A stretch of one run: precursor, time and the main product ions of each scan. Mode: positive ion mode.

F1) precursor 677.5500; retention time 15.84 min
124.9996 1
184.0732 100
185.0769 29
186.0777 13

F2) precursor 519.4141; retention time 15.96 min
239.2023 4
280.3432 4
281.2800 4
392.2440 7
393.1572 6
417.3807 4
460.0739 4
461.0637 8
483.5699 11
501.4725 100

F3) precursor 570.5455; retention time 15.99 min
121.0692 5
135.0078 10
137.0890 6
149.0983 7
225.1666 47
254.2472 21
271.3286 7
272.2704 100
328.2887 13
496.4926 10

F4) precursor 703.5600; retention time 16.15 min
184.0509 100
185.0043 22
186.0305 4
684.5566 10
685.5693 4

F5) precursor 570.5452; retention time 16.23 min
123.1057 6
134.9898 9
149.0825 9
225.1211 56
254.2094 18
271.2708 7
272.2170 100
328.3571 16
496.5059 11
553.5085 9

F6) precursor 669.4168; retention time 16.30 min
306.8126 9
341.3247 3
538.4453 3
543.6031 4
544.6332 13
545.5967 4
584.1677 5
587.4103 4
611.3416 100
651.5571 5

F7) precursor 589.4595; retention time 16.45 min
149.0982 3
350.2545 3
469.4413 5
470.3761 5
529.5585 7
531.4099 100
537.8696 4
553.5299 6
554.2812 3
571.6395 7

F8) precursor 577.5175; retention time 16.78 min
135.0929 10
137.0835 7
149.0712 7
237.1749 16
239.1850 36
247.1933 15
265.2075 83
321.2602 12
503.4926 14
577.5119 100

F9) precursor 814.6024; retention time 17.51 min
502.4018 5
503.3677 2
627.5842 12
628.6265 23
629.5756 100
662.6453 2
673.4743 28
674.7819 3
755.5791 4
756.5852 78

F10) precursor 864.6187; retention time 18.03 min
520.4897 4
521.5158 5
522.6453 11
539.5909 2
540.5813 2
806.6673 100
846.6552 40

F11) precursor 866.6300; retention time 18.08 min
522.7402 1
523.7405 2
524.6386 2
807.5720 13
808.5856 100
828.5829 5
829.6779 4
836.6727 2
848.6022 14
866.6344 9

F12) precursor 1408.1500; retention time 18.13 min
686.6018 3
703.7050 92
704.5745 100
705.4933 21
717.5894 4
718.6238 4
886.1520 5
886.8987 56
887.7051 62
888.5912 20

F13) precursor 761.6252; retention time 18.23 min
184.0303 33
478.3040 10
523.2667 7
578.5269 9
621.7217 7
634.0099 22
702.5598 100
703.4840 8
732.4056 9
743.5958 35

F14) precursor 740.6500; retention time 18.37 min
184.0574 100
185.0675 23
186.0460 7
599.6318 2
710.8448 13
721.6253 6
722.7270 11

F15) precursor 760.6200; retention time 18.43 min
124.9999 3
146.9820 6
184.0735 100
185.0771 21
186.0779 6
576.5582 2
577.5635 60
578.5676 4
701.5558 30
702.5619 2

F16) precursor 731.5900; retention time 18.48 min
184.0583 100
185.0336 28
186.0350 13
712.6844 1
713.5991 16

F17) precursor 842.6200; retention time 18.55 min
184.1768 2
657.7444 2
669.3639 2
782.6097 3
783.6156 21
784.6517 100
785.3496 2
804.6528 79
805.6417 26
821.6819 2

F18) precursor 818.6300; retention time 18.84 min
184.0184 100
532.3603 3
658.1425 2
676.6287 1
677.5758 4
759.5583 17
760.5529 73
780.6622 39
781.6170 8
801.7141 3

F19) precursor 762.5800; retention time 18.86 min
184.0752 100
185.0780 45
186.0610 41
187.0482 8
188.1418 1
498.4372 2
499.4271 1

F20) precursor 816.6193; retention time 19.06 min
184.0368 100
504.3764 32
505.3676 16
550.3431 9
631.6099 14
674.8549 62
675.5380 67
757.7020 14
758.6074 57
799.6603 39

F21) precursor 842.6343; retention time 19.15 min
184.0605 7
657.5909 3
659.5950 14
701.5688 4
782.9268 11
783.5430 88
784.6059 100
785.4700 1
806.7105 1
825.6158 2

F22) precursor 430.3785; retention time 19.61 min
136.0629 3
163.1065 2
164.0806 25
165.0636 34
166.0645 3
205.1036 27
219.1558 2
387.3463 8
401.3527 2
430.3742 100

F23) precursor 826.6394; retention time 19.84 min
184.0978 34
462.4380 24
641.6686 19
643.5669 15
764.6863 11
766.7419 21
767.5822 71
768.5798 100
790.7197 12
818.0035 14

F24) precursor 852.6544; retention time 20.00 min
302.0662 7
478.3947 23
536.4047 14
734.9368 11
735.7665 100
756.7448 9
770.6652 7
792.6113 17
793.5789 35
794.7839 34

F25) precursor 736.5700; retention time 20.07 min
124.9998 3
184.0733 100
185.0769 25
186.0777 10

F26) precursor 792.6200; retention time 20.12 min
184.0482 25
262.2513 2
526.3445 2
607.6100 3
609.5591 2
612.7407 4
651.6588 10
732.5775 11
733.5979 57
734.6160 100

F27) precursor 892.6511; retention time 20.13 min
268.1100 1
490.2849 3
549.7614 1
550.6375 3
760.6138 16
761.6249 75
808.7873 1
833.5586 10
834.5933 100
874.6870 7

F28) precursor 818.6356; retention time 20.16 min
184.0951 21
458.4297 2
504.5146 1
526.3781 2
552.4720 1
677.5657 3
689.9240 2
758.6611 5
759.6119 27
760.6587 100

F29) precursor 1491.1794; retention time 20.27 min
713.6376 2
731.6732 57
745.7000 3
760.6490 82
774.6622 10
863.8611 2
884.7181 2
914.7579 2
943.6776 100
944.4125 2

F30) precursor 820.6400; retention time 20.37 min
183.9724 100
185.0779 2
534.3890 2
637.5206 17
761.4820 87
762.6426 12
782.5417 27
783.5721 5

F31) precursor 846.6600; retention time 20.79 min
184.0588 50
562.6132 2
663.5166 1
749.5008 2
787.5169 21
788.6558 85
808.6440 100
809.6323 30
816.8120 2
825.7310 2

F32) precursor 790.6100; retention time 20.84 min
120.9661 6
124.9998 4
164.0084 10
184.0734 100
185.0770 37
186.0777 35
187.0810 6
341.3051 3
627.5349 6
649.5162 24

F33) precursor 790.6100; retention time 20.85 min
184.0931 100
185.0836 41
186.0709 30
187.0804 5
526.4380 1
527.4542 1
649.6042 65
667.5884 4
731.4943 1
747.5605 66

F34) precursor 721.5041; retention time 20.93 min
184.1028 100
185.1599 20
281.2768 19
435.4871 8
596.5296 33
597.7448 21
650.5533 4
663.4813 20
701.2862 3
704.3906 5

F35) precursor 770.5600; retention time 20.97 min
146.9818 23
184.0732 100
185.0771 4
341.3052 6
342.3088 8
343.3113 3
565.5181 14
587.5004 13
629.5405 16
711.4933 7

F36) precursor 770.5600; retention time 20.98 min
184.0683 5
341.4113 1
342.4126 1
587.5479 3
627.6232 10
628.6545 32
629.6107 100
711.5456 15

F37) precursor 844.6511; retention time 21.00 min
183.9810 28
502.3738 1
504.3357 2
534.4770 1
550.3344 3
659.6412 8
661.6284 8
785.4974 100
786.6659 21
808.4792 1

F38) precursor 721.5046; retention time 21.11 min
124.9997 3
184.0733 100
185.0770 29
186.0777 15
187.0811 1

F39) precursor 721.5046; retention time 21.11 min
184.0082 100
185.0002 32
185.9958 16
186.9506 1
478.4027 1
479.3734 3
480.3958 5
482.2355 1
596.5698 2
597.4720 2

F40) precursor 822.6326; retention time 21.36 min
184.0119 100
185.0474 7
186.0713 2
506.3096 3
508.4174 3
528.3687 3
639.5444 8
680.5880 9
762.6323 13
763.5552 44

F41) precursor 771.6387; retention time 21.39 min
184.0636 100
185.0610 2
630.6552 1
710.7892 2
711.6074 12
712.5938 4
753.6976 12

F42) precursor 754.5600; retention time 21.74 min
361.2377 18
362.2746 30
363.3288 16
392.2864 75
393.2904 100
394.2702 57
613.6797 2
695.5602 3
735.6155 15
736.5632 42

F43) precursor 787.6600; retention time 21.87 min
184.0485 100
185.0205 23
186.1277 7
603.5964 1
726.7118 1
727.7180 3
728.5748 1
768.6815 6
769.6849 14

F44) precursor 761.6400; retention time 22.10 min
184.0417 100
185.0126 21
186.0205 6
615.5770 1
637.6634 3
742.7291 3
743.6839 11

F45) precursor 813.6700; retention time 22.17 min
184.0695 100
185.0839 21
186.0239 4
753.7258 2
794.7832 15
795.7618 11
804.5990 1

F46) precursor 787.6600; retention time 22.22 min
184.0235 100
185.0023 19
185.9964 5
768.6433 12
769.6460 10

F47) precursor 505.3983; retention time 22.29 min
426.0851 2
445.0664 2
446.3260 3
447.2592 3
475.7091 2
483.3076 4
487.4510 9
488.4801 5
496.8041 100
497.4356 40

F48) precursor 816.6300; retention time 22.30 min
184.0281 100
185.0186 24
186.0119 7
369.2278 1
503.4039 1
553.4407 1
757.6279 3
773.5303 5
798.6821 3
799.7215 4

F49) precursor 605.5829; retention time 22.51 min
299.2518 84
300.2067 4
345.3345 3
346.3235 72
568.6754 1
569.6212 6
570.5575 97
586.7487 2
588.5460 100

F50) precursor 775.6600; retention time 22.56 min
184.0382 100
184.9671 20
185.9940 3
650.5697 1
756.6412 14
757.6326 7

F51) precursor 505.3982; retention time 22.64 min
371.2114 2
377.7942 2
445.3474 2
447.3997 3
469.4481 2
476.3282 4
487.5174 16
488.7015 7
496.8295 100
497.4379 46

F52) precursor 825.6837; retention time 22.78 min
184.0471 100
185.0287 8
641.6704 1
642.6701 2
764.7523 5
765.6972 31
766.6614 43
796.2756 2
807.7792 8

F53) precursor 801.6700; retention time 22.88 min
184.0765 100
185.0773 15
186.1114 2
782.7125 12
783.7587 5

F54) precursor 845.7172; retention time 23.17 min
184.1393 76
460.4139 21
607.4056 40
662.6365 30
683.7849 20
786.5485 28
816.1495 43
816.8101 31
827.7617 100
845.7066 26

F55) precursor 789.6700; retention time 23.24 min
184.0546 100
185.0587 19
186.0832 4
770.7111 15
771.7437 9

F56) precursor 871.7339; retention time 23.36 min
184.0732 100
185.0769 24
186.0781 8
268.9827 5
528.3134 7
635.3846 17
647.7748 6
659.9600 6
688.6118 33
752.5724 8

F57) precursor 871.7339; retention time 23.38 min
635.5110 20
688.6832 80
689.6043 17
784.7387 19
795.5038 27
812.0540 25
812.7455 100
813.7515 47
853.0635 13
853.7945 14

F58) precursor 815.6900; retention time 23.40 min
184.0390 100
185.0213 17
186.0387 5
796.6589 2
797.7419 20

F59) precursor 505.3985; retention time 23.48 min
265.1206 2
341.6913 2
363.7282 3
445.4473 3
447.2598 3
469.4795 2
487.4488 17
488.4915 6
496.8720 100
497.4839 36

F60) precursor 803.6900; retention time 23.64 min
184.0728 100
185.0489 19
186.0486 3
784.7377 16
785.7249 8

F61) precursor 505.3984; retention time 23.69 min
362.3438 3
371.0299 2
392.7237 2
417.4529 1
446.2174 2
447.3694 3
474.9443 2
487.5079 9
496.8753 100
497.4951 20

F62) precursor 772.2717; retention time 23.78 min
147.0657 13
149.0450 45
207.0325 19
221.0847 100
225.0431 57
239.0952 30
281.0511 39
295.1033 23
299.0617 28
355.0700 11

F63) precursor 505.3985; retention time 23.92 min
371.1525 1
392.7362 3
446.4636 2
447.2658 3
448.9810 1
461.7112 1
487.4793 10
488.4389 5
496.9874 100
497.8176 3

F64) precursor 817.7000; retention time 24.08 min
184.0485 100
184.9479 22
186.0137 5
797.9104 2
798.7521 15
799.6953 11
800.6641 2

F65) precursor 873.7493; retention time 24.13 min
635.5509 100
690.5714 79
814.7955 44
815.7701 48
837.9538 39
838.8022 31
839.8232 12
855.0743 23
855.8899 56
856.8112 24

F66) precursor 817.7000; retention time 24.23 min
184.0626 100
185.0732 25
186.0779 8
798.8261 2
799.7609 25

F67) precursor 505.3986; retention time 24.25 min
370.8436 2
392.7527 2
433.5082 3
447.2756 4
469.4041 3
486.8599 4
487.5463 11
488.3969 4
496.8818 100
497.4936 37

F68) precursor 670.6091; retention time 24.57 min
652.5907 100

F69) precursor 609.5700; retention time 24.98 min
249.2513 6
250.2696 7
267.2370 25
268.2641 65
269.2683 20
286.3076 8
340.3920 6
341.4089 6
590.6622 40
591.6510 100

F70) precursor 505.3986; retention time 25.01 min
421.0345 2
423.2475 3
445.2190 5
447.1965 11
459.8983 3
463.0796 4
487.3644 12
488.5095 4
496.8683 100
497.5055 35

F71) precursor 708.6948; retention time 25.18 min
411.3125 3
483.4402 2
581.5412 4
632.8005 90
648.5151 4
650.7358 100
652.3536 2
673.6125 4
690.7811 8
691.6333 5

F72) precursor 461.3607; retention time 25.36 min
85.1014 42
99.0834 47
141.1140 90
149.0021 14
155.0880 58
289.0859 100
303.0975 83
307.1353 43
321.1561 35
452.9033 19

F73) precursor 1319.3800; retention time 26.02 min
585.1716 72
741.5429 54
975.7216 53
1193.2031 88
1197.5308 58
1203.5621 83
1267.9960 71
1277.3143 67
1301.1837 75
1307.8871 100

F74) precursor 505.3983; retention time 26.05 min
329.3035 4
362.3438 3
371.0146 6
436.8752 3
445.1719 4
447.2153 4
487.5790 9
496.8412 100
497.5168 38
500.0421 3

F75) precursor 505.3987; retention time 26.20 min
283.2903 1
378.2940 2
393.2342 3
446.9878 5
449.2905 2
461.2397 2
463.1870 2
487.4351 14
488.4196 3
496.9475 100

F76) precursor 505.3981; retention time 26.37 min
253.1465 2
356.0901 2
400.0495 2
445.3239 3
447.3871 7
463.0982 2
468.3891 2
487.3034 6
488.1819 5
496.9849 100

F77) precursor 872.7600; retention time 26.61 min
572.5386 6
573.5592 15
574.5670 30
575.5373 27
599.5376 8
600.5662 29
601.5561 28
837.7911 8
854.9078 19
855.8023 100

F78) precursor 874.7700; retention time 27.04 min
574.7356 39
575.6795 49
576.5993 81
577.5320 33
600.6823 47
601.6549 37
602.5905 42
603.5413 18
856.9236 100
857.7330 78

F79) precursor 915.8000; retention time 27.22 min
469.3987 24
611.5002 23
612.5908 5
633.4789 13
635.6407 17
645.5830 20
646.5653 5
647.6164 9
855.8111 8
915.7953 100

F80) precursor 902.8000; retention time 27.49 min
339.3999 2
601.9346 43
602.7671 100
603.5912 54
604.5399 41
605.5283 15
866.8703 6
867.8932 4
884.9561 43
885.8363 29

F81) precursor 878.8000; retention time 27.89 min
577.7172 38
578.6488 100
579.5456 51
603.6665 18
604.6599 55
605.5980 34
860.8818 8
861.8582 13

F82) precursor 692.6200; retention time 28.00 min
235.0069 2
369.3985 47
370.3415 100
371.3902 49
452.5094 5
481.3644 4
632.4742 3
633.4835 3
674.6041 8
675.6038 48

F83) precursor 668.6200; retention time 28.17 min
369.3401 34
370.3473 100
371.3448 66
547.3634 1
650.8290 4
651.7304 8
659.7975 3

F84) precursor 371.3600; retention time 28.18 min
161.1804 35
204.1964 34
216.1948 45
243.2250 48
244.2126 100
258.2215 61
259.2132 36
260.2249 79
274.2328 58
288.2370 60

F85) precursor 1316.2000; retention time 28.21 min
360.1059 22
728.5483 11
729.7161 14
1042.7145 54
1232.0083 30
1262.1465 36
1267.9478 38
1298.1454 67
1299.1664 100
1302.1484 17

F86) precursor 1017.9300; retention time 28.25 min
243.2371 3
287.2664 3
369.2950 100
493.5496 8
565.5085 7
647.5825 24
649.5694 56
661.6721 3
729.7006 4
1017.9254 3

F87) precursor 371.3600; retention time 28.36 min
162.1126 42
216.1569 43
234.2017 41
244.1942 100
258.2066 57
259.2950 45
260.2143 54
274.3081 47
288.2527 55
289.2758 41

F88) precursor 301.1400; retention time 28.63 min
107.1397 9
147.0920 7
170.9422 16
189.1516 24
203.1971 12
207.2612 7
241.1695 12
245.1509 55
283.1560 8
301.1438 100

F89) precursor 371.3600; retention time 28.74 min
204.2137 36
216.1963 53
230.2057 36
243.2549 44
244.2403 100
258.2539 60
259.2737 42
260.2635 66
274.2777 53
288.2968 54

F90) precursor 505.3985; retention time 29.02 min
333.8918 3
356.1717 6
370.7906 9
445.2172 9
447.1716 15
469.4645 4
487.5076 13
488.4802 9
496.8256 100
497.4435 36

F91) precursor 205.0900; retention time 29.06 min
145.0868 31
145.9825 44
146.9143 34
159.9983 100
177.1016 37
187.0119 71

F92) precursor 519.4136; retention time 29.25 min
434.0164 33
451.2947 32
461.3068 87
475.1714 41
477.1858 100
478.0410 33
500.9046 33
501.5535 66
502.3813 32
510.6554 43

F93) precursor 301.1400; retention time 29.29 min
171.2176 12
189.0888 15
227.1639 9
240.2863 43
241.2074 10
243.0857 21
245.1476 100
255.2480 27
283.2650 59
284.2794 26

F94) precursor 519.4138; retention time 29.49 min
281.3091 28
384.0876 24
401.1463 25
437.1787 17
451.2780 79
461.2711 47
475.4156 17
477.2622 100
501.4749 58
502.5202 37

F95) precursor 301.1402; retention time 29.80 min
216.2531 16
219.1077 40
241.3001 45
243.2298 29
245.1118 100
255.2384 21
257.0517 17
274.2750 10
283.2948 68
284.2154 26

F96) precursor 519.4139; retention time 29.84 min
281.3175 26
434.3963 19
435.2973 21
437.3445 23
451.1086 100
461.3327 54
477.2009 89
501.5349 63
502.4102 20
511.2062 21

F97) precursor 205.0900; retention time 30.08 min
112.8599 18
119.8726 20
145.9825 59
148.0626 17
157.8813 16
159.9982 100
184.8833 17
187.0123 53
193.2456 18
194.7853 18

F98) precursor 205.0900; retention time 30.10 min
145.0470 3
146.9666 25
149.0231 100
159.1236 3
163.2045 8
164.1215 6
165.1693 2
177.0309 6
187.1286 10
188.0793 1

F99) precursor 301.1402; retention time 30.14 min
171.1853 8
189.0575 8
219.0585 16
240.2593 34
241.1040 16
243.0090 6
245.1434 100
265.1831 15
283.2511 38
284.2079 21

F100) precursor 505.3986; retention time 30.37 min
355.0785 5
423.0586 3
437.2182 3
446.0882 4
447.1376 6
463.1677 7
487.5107 8
488.4725 3
496.8202 100
497.4601 30

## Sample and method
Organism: Homo sapiens
MS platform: LTQ Velos ETD
Sample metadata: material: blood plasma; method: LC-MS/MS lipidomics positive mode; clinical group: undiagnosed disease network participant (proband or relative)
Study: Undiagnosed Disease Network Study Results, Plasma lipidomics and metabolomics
